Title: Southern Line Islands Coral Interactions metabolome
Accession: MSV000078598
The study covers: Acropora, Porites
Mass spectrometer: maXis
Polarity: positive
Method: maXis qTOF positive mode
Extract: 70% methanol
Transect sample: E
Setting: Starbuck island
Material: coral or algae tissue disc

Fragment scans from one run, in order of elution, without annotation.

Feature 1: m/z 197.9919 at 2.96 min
110.041:31 120.951:41 122.951:34 133.099:44 137.099:38 138.952:79 139.954:39 140.957:47 152.958:33 155.060:34 156.964:94 157.963:59 158.967:40 159.943:31 166.955:31 174.972:100 176.980:79 194.908:37

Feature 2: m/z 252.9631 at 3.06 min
175.125:31 177.913:31 178.877:52 183.097:40 183.911:32 194.908:31 198.927:100 199.922:28 201.925:41 212.961:35 216.940:61 218.939:32 234.950:48 234.981:31 235.942:39 236.947:31 242.903:31 252.962:46

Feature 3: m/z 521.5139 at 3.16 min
281.046:34 396.991:30 403.430:30 417.929:39 428.349:33 442.479:100 451.486:39 451.998:40 459.305:27 479.345:28 480.485:27 489.498:37 498.488:57 498.595:31 498.988:29 499.542:39 507.491:92 516.996:35

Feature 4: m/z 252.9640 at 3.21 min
112.920:17 143.087:16 147.958:18 152.031:13 158.108:10 162.934:17 184.985:19 198.885:15 198.930:100 199.932:26 200.946:25 210.846:14 216.944:37 217.951:13 234.950:49 235.952:18

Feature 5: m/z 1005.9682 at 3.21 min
209.075:14 664.734:11 700.266:14 742.178:13 753.778:5 793.511:36 823.436:24 884.645:12 896.667:24 902.464:21 943.979:100 944.258:12 944.990:29 946.002:25 1002.214:26 1005.959:21

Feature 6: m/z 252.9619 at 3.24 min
95.090:39 122.103:19 156.969:20 165.895:24 180.938:33 184.972:26 185.941:27 194.914:37 197.115:21 198.928:100 210.915:24 215.203:24 216.933:38 223.081:30 232.942:23 234.956:51 236.948:26 250.975:22

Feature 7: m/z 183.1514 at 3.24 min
97.969:20 98.960:23 104.955:22 105.071:23 107.971:50 114.959:24 115.969:28 116.971:100 120.954:22 126.961:28 133.979:22 134.977:26 138.950:25 140.954:22 152.950:26 161.065:29 170.959:25 174.982:21

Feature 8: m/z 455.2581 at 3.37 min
112.038:40 130.052:49 171.061:35 183.097:42 186.085:44 195.108:37 199.132:35 266.196:36 282.874:43 310.922:36 326.168:47 326.207:100 353.122:43 385.418:44 395.242:57 413.271:43 424.228:36 425.248:37

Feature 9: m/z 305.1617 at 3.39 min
119.091:100 133.106:59 141.072:51 153.061:60 161.098:61 185.017:56 187.903:73 189.002:51 192.098:67 192.120:77 210.869:54 223.102:64 236.877:57 246.918:54 259.936:83 260.119:50 262.890:67 270.925:67

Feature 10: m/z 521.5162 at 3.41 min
222.143:30 257.248:32 318.883:34 386.478:30 394.050:38 395.656:30 413.260:42 415.415:39 419.188:36 424.472:40 433.484:56 451.484:53 454.808:30 472.399:34 485.194:34 498.491:42 498.929:34 507.497:100

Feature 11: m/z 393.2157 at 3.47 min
113.142:17 124.008:18 136.075:16 139.120:17 149.025:100 158.146:18 174.131:15 183.084:16 278.954:26 282.285:21 283.175:23 308.901:18 325.169:19 326.265:15 330.933:20 333.164:26 375.202:22 391.215:14

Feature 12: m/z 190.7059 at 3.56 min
98.096:50 105.954:100 105.981:58 107.961:74 121.969:74 125.061:82 128.021:77 129.043:65 131.955:55 140.961:68 141.148:77 145.050:84 150.090:97 165.075:53 170.045:48 170.994:76 178.987:68 181.075:53

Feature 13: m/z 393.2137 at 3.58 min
125.975:35 140.142:63 149.025:100 158.998:52 164.922:34 173.045:39 182.097:36 205.139:38 289.927:44 295.915:46 300.186:37 304.828:35 318.862:40 335.183:46 336.868:40 338.826:40 361.187:42 375.152:45

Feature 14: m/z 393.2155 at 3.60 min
149.023:100 154.092:22 164.924:21 186.107:20 193.079:24 223.049:24 227.059:28 233.081:22 254.846:28 255.164:23 256.093:26 283.818:21 305.231:23 327.225:22 327.978:23 330.188:23 349.243:27 369.002:24

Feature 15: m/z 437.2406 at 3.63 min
140.140:9 235.112:10 253.102:10 260.113:10 278.904:10 296.292:8 309.205:8 317.903:8 326.937:10 328.829:17 338.804:9 342.035:8 370.878:11 387.366:9 393.221:8 399.064:8 435.220:10 437.236:100

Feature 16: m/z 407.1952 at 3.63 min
168.959:31 174.089:40 192.874:35 195.069:31 225.095:36 252.112:29 253.853:34 268.901:29 274.864:40 296.011:41 325.173:38 334.899:27 345.216:26 360.208:27 363.164:29 404.838:31 405.178:30 407.193:100

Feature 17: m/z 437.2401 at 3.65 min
111.043:9 173.053:8 175.980:9 249.147:9 265.138:10 287.964:8 311.867:8 330.853:8 331.893:9 335.098:17 338.939:10 356.376:11 361.274:8 368.921:12 379.804:10 396.872:13 433.853:8 437.238:100

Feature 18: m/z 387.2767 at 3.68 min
92.098:15 125.103:12 128.061:12 138.965:14 164.919:10 175.054:11 178.121:32 199.065:12 205.132:100 206.133:11 249.917:12 250.849:14 287.941:14 292.906:14 312.940:13 325.884:11 349.236:13 371.165:11

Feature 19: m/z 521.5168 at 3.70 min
340.936:26 386.992:36 392.420:26 395.487:39 396.979:27 433.480:28 436.943:34 442.490:65 443.097:32 443.502:33 451.493:84 452.028:26 480.486:26 489.485:37 498.493:89 503.170:28 507.492:100 516.508:29

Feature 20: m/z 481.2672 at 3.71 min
164.925:18 179.072:22 233.188:17 291.084:20 306.899:16 332.989:17 335.934:22 343.008:17 348.838:20 371.123:20 418.202:16 434.011:17 437.209:16 441.285:16 443.826:17 446.152:27 479.267:19 481.264:100

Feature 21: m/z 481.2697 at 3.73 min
164.919:66 165.098:89 199.099:68 238.036:73 242.925:65 256.001:94 261.096:66 278.127:58 302.906:71 330.141:61 350.886:71 355.907:79 357.866:100 360.994:66 373.100:61 386.321:63 399.951:69 430.440:71

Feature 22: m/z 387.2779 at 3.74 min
166.087:16 178.128:33 196.133:12 205.131:100 206.135:12 223.147:13 252.033:16 254.917:12 259.875:19 268.888:11 301.889:14 316.138:12 340.903:16 341.237:14 341.384:21 346.899:14 370.349:14 371.281:19

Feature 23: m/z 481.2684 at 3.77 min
161.057:6 205.134:7 237.094:7 247.078:6 290.076:6 296.121:7 320.887:6 330.000:6 364.877:7 376.912:6 378.982:6 386.775:6 430.341:6 431.915:8 440.984:6 462.827:6 475.814:5 481.262:100

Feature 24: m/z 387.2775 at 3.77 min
97.069:15 130.990:16 149.025:15 155.839:17 178.119:34 196.130:21 205.100:22 205.131:100 206.132:18 212.920:22 218.989:18 223.019:17 259.933:17 297.894:23 346.901:16 373.912:18 385.180:19 385.277:18

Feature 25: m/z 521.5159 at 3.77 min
95.009:70 150.978:58 201.165:58 272.917:76 278.934:58 286.083:55 290.975:61 311.867:60 386.474:81 386.975:73 413.939:63 417.352:57 424.473:57 434.015:100 439.844:69 442.486:67 464.288:78 467.128:55

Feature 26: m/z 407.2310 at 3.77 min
139.035:19 223.022:21 241.840:19 249.115:23 267.933:27 283.882:28 301.097:20 301.163:21 303.111:19 322.215:22 325.877:24 350.875:32 351.863:20 353.153:20 357.877:29 393.182:23 405.201:22 407.225:100

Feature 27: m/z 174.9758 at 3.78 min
76.032:36 90.994:34 97.955:34 100.954:31 115.047:29 116.933:37 117.936:36 120.960:27 122.960:26 128.001:26 138.954:99 142.982:39 146.965:28 152.953:28 156.959:37 158.973:38 172.115:31 174.976:100

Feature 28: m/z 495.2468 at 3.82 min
170.944:13 278.157:13 282.900:14 292.913:18 311.164:12 332.851:11 340.844:13 351.143:14 363.160:16 370.782:15 373.400:12 380.871:13 384.957:14 392.184:13 442.255:11 471.201:15 493.247:11 495.242:100

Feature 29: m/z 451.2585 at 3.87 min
95.088:16 97.025:21 133.090:16 157.106:18 176.984:22 178.098:19 277.135:16 281.910:28 298.836:19 301.132:21 334.356:26 351.419:16 357.873:24 368.784:17 396.848:17 435.110:19 449.234:32 451.254:100

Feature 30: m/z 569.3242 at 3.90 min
106.905:80 115.964:80 229.069:83 293.094:68 331.132:78 351.199:83 360.971:81 385.211:54 389.221:63 402.690:72 409.847:80 413.275:67 414.271:57 464.052:59 484.225:98 484.733:74 517.503:100 530.744:61

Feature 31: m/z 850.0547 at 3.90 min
113.091:22 150.956:22 196.956:17 221.115:19 457.728:22 457.860:18 524.777:23 562.882:21 604.469:21 666.793:22 804.741:19 807.578:17 807.996:100 808.064:20 808.115:20 809.004:21 847.430:20 850.056:35

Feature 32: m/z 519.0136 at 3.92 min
102.988:32 221.133:41 317.130:31 351.184:38 377.171:38 377.971:38 381.042:31 397.979:36 415.828:38 442.473:99 442.996:62 451.996:43 453.010:38 474.850:44 480.475:39 498.488:100 507.490:99 509.970:32

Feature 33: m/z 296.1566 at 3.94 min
137.096:79 159.083:89 185.119:77 186.115:81 195.957:72 201.188:79 206.047:77 214.179:67 215.066:89 223.914:74 226.127:67 227.101:79 234.951:74 239.087:100 253.197:82 263.953:77 266.043:81 277.145:82

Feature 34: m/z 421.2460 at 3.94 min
139.117:100 171.067:73 185.112:80 193.126:78 206.136:84 238.140:92 241.067:69 261.897:82 292.913:71 295.193:71 346.971:98 351.173:98 359.868:86 361.183:98 365.192:71 376.869:80 389.241:96 419.265:82

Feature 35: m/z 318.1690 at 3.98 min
60.909:29 131.081:28 136.008:31 178.121:28 185.098:38 205.131:100 206.127:28 212.932:26 226.118:31 242.107:31 247.081:24 250.103:26 284.862:28 300.203:33 310.158:29 315.180:33 316.064:31 316.205:32

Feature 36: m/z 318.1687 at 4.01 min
123.962:38 126.058:33 140.145:38 159.048:33 165.093:29 178.122:100 186.126:39 205.132:84 206.135:71 222.971:30 228.143:29 231.153:41 241.101:32 243.092:30 255.034:32 265.018:33 316.178:33 316.234:31

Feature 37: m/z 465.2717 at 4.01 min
161.143:20 201.168:23 208.106:27 209.128:22 221.076:20 283.252:22 317.123:23 319.249:22 320.249:22 337.258:21 387.398:20 399.076:19 412.290:43 413.283:33 413.312:22 428.876:23 446.215:26 465.266:100

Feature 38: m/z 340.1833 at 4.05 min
103.047:50 123.121:73 154.048:57 156.135:48 160.079:99 164.922:52 177.100:100 217.132:63 223.212:57 230.093:74 234.911:63 240.032:89 248.055:48 261.158:78 280.929:50 316.885:73 338.181:86 340.182:67

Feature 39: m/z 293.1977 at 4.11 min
156.137:22 157.143:14 184.116:21 189.122:17 193.121:24 194.087:68 195.090:22 198.130:15 212.095:54 213.099:23 215.054:14 230.108:100 232.104:22 234.103:16 239.104:35 248.113:29 257.115:28 283.164:14

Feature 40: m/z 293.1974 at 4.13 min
111.058:10 114.092:10 184.120:20 190.049:11 193.124:23 194.086:58 195.058:11 207.135:10 211.130:27 212.095:79 213.103:21 230.106:100 233.899:12 239.106:30 239.861:12 248.111:22 257.118:28 258.119:11

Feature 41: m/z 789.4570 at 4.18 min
133.085:90 310.186:76 355.066:70 412.300:66 501.755:80 556.901:82 586.769:88 601.093:46 606.717:100 614.794:60 620.894:98 627.762:58 669.906:48 683.861:82 684.012:58 705.844:46 772.587:64 786.501:52

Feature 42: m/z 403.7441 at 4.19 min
74.938:100 102.069:97 107.067:72 133.086:94 144.076:68 166.087:77 197.949:69 199.121:69 219.145:74 221.100:66 223.135:78 235.115:74 246.887:74 307.114:66 335.157:65 339.874:74 368.868:66 383.884:80

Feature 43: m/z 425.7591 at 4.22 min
114.103:59 123.081:67 156.097:71 188.097:56 199.135:60 228.919:63 239.115:64 251.136:79 290.900:56 295.195:56 314.883:58 330.387:92 337.183:82 343.173:62 346.904:64 350.196:63 367.291:60 407.288:100

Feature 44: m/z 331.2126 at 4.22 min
99.045:29 123.119:17 128.066:19 139.061:25 141.075:24 141.827:17 152.070:20 155.079:17 164.927:24 186.911:23 195.080:19 240.098:19 244.124:20 255.893:17 268.982:17 272.904:20 329.194:27 331.210:100

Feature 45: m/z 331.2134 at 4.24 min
95.061:12 113.062:11 123.116:11 124.985:16 131.047:12 136.920:12 145.012:12 148.040:11 149.100:11 185.082:13 193.018:11 216.056:11 242.884:14 243.095:15 299.124:14 313.197:12 329.186:17 331.210:100

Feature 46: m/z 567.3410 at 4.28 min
115.960:20 133.087:30 184.079:23 205.938:19 214.150:31 297.911:25 342.057:26 370.874:22 383.190:20 393.043:21 402.323:32 413.247:22 424.973:27 451.050:22 520.737:27 525.311:24 565.300:41 567.336:100

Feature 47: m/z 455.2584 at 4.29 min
130.048:58 160.081:56 172.073:39 218.089:39 222.131:38 230.935:38 239.121:39 266.191:46 288.127:43 294.182:83 296.207:44 322.217:57 326.212:100 327.210:77 361.887:47 378.216:40 408.207:40 438.232:89

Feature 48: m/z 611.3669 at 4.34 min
129.090:18 177.114:20 204.026:16 215.116:20 217.003:18 265.144:26 300.231:19 328.068:20 348.864:16 415.194:25 435.226:16 436.132:20 453.416:17 547.375:19 548.442:17 569.598:19 594.771:18 611.361:100

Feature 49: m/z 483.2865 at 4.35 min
133.087:78 165.050:41 173.017:39 177.114:100 184.079:36 210.115:39 220.133:36 221.135:37 262.129:39 265.258:35 300.272:37 384.200:51 388.354:36 412.293:36 413.287:91 430.332:50 441.485:40 480.723:36

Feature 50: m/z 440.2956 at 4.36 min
95.061:55 180.096:43 184.068:51 205.097:44 228.176:42 239.121:45 252.181:49 258.018:56 266.183:47 267.174:49 280.915:51 294.178:55 304.075:43 312.192:64 322.225:100 331.919:47 361.834:45 408.276:58

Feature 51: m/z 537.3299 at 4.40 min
145.033:20 165.851:22 221.138:19 352.408:24 374.096:20 412.224:24 424.505:23 428.793:21 430.774:28 430.852:23 431.481:24 446.379:22 451.507:21 460.500:23 496.122:22 511.939:24 535.287:20 537.326:100

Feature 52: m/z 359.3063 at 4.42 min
105.069:25 130.099:23 160.076:24 165.129:29 180.069:30 193.082:27 193.110:26 196.102:28 210.095:31 230.206:22 257.152:28 284.869:34 289.899:25 300.253:100 301.211:25 312.183:24 315.024:25 324.932:23

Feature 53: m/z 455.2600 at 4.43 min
130.050:61 159.071:43 184.117:22 197.125:29 226.127:25 266.191:35 267.195:21 288.105:26 289.090:32 322.242:22 326.213:100 327.212:57 355.166:26 378.205:34 395.230:47 424.213:45 438.223:42 439.225:24

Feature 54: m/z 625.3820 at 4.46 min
127.034:14 191.145:12 232.095:16 249.081:15 341.112:14 352.838:19 372.931:16 419.383:14 426.916:16 436.144:13 490.420:15 522.773:17 539.118:20 561.330:15 574.006:15 611.704:16 623.362:15 625.373:100

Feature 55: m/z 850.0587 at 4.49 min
226.067:28 433.177:24 442.330:23 522.741:30 549.762:23 645.716:25 669.201:31 691.079:20 700.850:22 707.669:16 750.137:25 754.395:33 772.880:22 807.998:100 808.161:24 809.008:33 809.988:27 811.695:11

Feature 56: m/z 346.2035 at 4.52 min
98.093:39 99.893:36 110.976:29 115.053:29 136.919:33 146.064:42 161.081:100 164.069:31 181.096:54 182.992:36 228.139:31 241.113:34 258.878:38 281.152:32 284.896:36 286.925:33 288.150:42 291.168:31

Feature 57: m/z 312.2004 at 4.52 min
127.036:59 130.063:31 149.059:40 159.068:100 160.109:36 186.104:33 191.112:33 200.049:34 222.098:31 227.056:35 227.119:32 240.104:34 255.877:31 268.199:32 272.155:35 294.911:34 295.193:34 312.197:81

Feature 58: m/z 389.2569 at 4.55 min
113.110:36 148.074:34 149.021:100 160.126:35 177.082:32 178.125:36 186.104:35 205.130:53 228.130:42 229.133:41 258.133:32 258.155:46 264.157:34 286.083:39 309.254:34 322.200:35 387.238:35 387.253:44

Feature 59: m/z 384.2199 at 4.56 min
88.906:32 140.147:43 150.973:33 158.065:68 195.089:36 205.130:46 217.076:50 218.080:42 227.094:38 231.090:100 242.081:43 255.126:33 256.128:32 310.154:33 324.192:36 352.197:68 361.145:35 366.214:51

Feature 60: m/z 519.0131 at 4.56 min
130.042:37 133.090:38 168.104:38 352.121:39 377.294:42 395.486:38 419.036:51 446.547:43 451.503:38 480.473:38 489.499:47 497.484:38 498.491:100 499.168:38 507.501:83 508.227:40 508.492:38 510.010:38
